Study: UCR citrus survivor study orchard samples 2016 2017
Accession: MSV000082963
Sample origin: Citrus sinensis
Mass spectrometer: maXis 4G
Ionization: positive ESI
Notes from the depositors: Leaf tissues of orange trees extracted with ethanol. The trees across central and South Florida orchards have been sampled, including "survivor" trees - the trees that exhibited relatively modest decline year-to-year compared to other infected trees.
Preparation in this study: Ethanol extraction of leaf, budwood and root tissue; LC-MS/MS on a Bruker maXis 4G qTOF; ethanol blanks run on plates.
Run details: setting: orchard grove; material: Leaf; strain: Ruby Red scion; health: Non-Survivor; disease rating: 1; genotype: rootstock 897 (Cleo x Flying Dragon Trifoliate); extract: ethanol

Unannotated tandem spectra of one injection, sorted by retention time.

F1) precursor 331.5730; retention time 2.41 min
81.034 11
149.061 100
150.061 20
151.044 21
180.073 18
207.067 27
295.081 27
307.075 11
310.054 12
313.069 14
318.061 15
319.050 21
321.073 12
322.394 11

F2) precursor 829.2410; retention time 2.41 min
127.036 22
151.037 21
153.020 17
159.030 18
196.028 18
231.052 20
271.060 83
273.075 100
401.126 33
439.117 17
519.111 21
521.127 73
565.151 17
825.970 27

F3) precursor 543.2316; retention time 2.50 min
161.078 6
175.075 12
177.058 19
205.139 5
207.069 7
247.143 5
343.290 6
391.183 8
498.500 5
507.504 12
508.494 7
541.180 7
541.215 6
543.229 100

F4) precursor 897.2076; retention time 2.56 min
205.046 6
235.089 5
287.055 100
288.062 15
325.006 5
334.017 4
395.138 5
423.092 12
431.074 5
449.110 37
450.125 13
565.183 5
595.155 5
852.123 5

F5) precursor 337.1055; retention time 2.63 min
85.029 7
113.062 7
137.064 9
147.044 10
177.787 10
180.955 7
234.997 11
257.041 7
267.024 7
273.081 23
285.040 7
297.074 7
328.087 21
337.104 100

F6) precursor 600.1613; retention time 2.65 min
85.028 13
129.057 27
153.019 32
207.067 15
249.110 17
273.077 100
274.082 18
295.056 14
331.099 30
347.043 32
365.055 16
446.106 50
483.106 12
600.166 82

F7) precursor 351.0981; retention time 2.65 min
81.039 9
143.002 10
153.019 64
203.019 7
219.018 31
221.031 7
237.028 19
273.000 8
273.077 80
274.082 8
310.067 7
319.078 34
328.082 100
347.053 9

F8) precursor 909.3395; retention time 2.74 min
147.067 3
153.018 14
273.077 100
274.080 14
435.127 3
581.191 7

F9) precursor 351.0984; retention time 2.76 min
85.028 33
124.994 23
129.055 31
153.017 59
237.032 36
247.132 31
271.061 92
273.075 93
310.070 100
318.069 34
319.065 30
328.082 61
329.036 27
347.049 55

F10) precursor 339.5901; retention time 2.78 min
95.048 60
105.035 77
163.082 63
202.991 49
207.074 51
219.097 56
221.040 51
244.026 54
265.094 100
271.053 100
273.086 81
282.273 51
287.031 54
311.072 54

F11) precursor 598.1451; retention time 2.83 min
271.062 100
272.066 25
273.069 10
287.052 5
309.006 8
313.072 6
327.017 10
331.095 6
344.091 6
345.031 36
363.040 37
579.169 18
580.180 8
595.154 6

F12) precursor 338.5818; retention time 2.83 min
85.029 68
177.057 100
180.027 35
207.067 57
217.094 38
217.963 37
240.994 41
244.007 38
254.053 34
271.057 60
273.226 43
310.070 59
320.109 38
321.090 40
